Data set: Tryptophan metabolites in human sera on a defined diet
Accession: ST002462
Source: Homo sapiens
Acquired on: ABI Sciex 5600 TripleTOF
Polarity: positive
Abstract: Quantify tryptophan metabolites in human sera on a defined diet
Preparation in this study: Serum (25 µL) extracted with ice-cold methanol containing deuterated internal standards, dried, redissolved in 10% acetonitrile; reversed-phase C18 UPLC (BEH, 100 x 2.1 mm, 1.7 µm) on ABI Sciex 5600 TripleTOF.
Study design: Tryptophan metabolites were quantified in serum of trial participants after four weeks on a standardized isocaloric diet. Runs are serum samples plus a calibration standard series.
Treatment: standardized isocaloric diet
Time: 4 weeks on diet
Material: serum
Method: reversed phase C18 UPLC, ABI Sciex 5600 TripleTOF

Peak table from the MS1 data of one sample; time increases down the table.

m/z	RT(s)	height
353.358	16	8.0e2
352.354	32	2.5e3
225.283	32	1.2e3
353.358	32	1.1e3
124.977	32	8.6e2
110.018	39	3.4e3
84.966	39	1.0e3
145.048	39	9.8e2
130.098	42	1.5e3
147.127	42	1.3e3
272.975	44	1.3e3
288.955	44	1.2e3
408.969	44	1.2e3
158.980	46	2.5e4
175.137	46	4.5e3
104.116	46	2.4e3
219.106	46	2.1e3
191.097	46	1.6e3
200.062	46	9.2e2
327.090	48	2.0e3
430.966	53	5.0e4
226.976	53	4.8e4
498.963	53	3.6e4
362.969	53	2.6e4
463.083	53	8.3e2
203.073	58	1.4e5
140.081	58	1.6e4
162.128	58	1.2e4
205.086	58	6.4e3
114.076	58	3.3e3
104.115	58	2.6e3
116.081	60	1.8e4
245.102	60	4.7e3
258.139	60	4.5e3
70.070	60	4.0e3
166.100	60	3.4e3
298.136	60	1.6e3
365.149	60	1.0e3
138.066	60	9.0e2
235.191	60	8.1e2
61.043	62	5.4e3
276.151	62	5.1e3
325.150	62	1.9e3
278.156	62	1.8e3
130.098	65	4.8e3
294.038	65	3.6e3
229.180	65	3.2e3
414.096	65	2.9e3
249.136	65	1.8e3
234.008	65	1.8e3
163.076	65	1.1e3
148.111	65	1.0e3
145.063	65	9.2e2
241.180	65	8.9e2
60.048	67	1.4e3
79.027	69	5.6e4
280.171	69	9.7e3
262.158	69	9.6e3
142.038	69	4.6e3
102.063	69	8.9e2
183.104	74	4.7e3
91.061	74	1.1e3
144.080	74	8.2e2
206.010	76	8.7e2
130.062	97	1.3e3
294.189	106	1.5e3
86.066	106	1.2e3
276.176	106	1.2e3
153.081	108	1.1e3
128.082	111	4.2e3
155.097	111	3.7e3
109.085	111	2.2e3
129.082	111	1.0e3
353.360	124	8.7e2
391.331	124	8.1e2
192.085	127	1.9e3
209.115	127	1.5e3
352.356	129	1.6e3
225.282	129	1.1e3
103.063	138	3.6e3
107.058	138	1.0e3
119.718	138	8.5e2
120.091	140	2.2e4
166.103	140	2.1e4
121.094	140	5.1e3
149.074	140	2.3e3
131.061	140	1.6e3
247.156	150	1.2e3
328.177	163	9.0e2
100.084	166	3.6e3
169.114	166	8.9e2
200.167	173	2.5e3
222.151	173	1.2e3
199.050	173	8.2e2
188.089	182	1.0e5
205.118	182	6.0e4
189.093	182	2.8e4
130.077	182	1.4e3
117.068	182	1.0e3
217.128	186	9.7e2
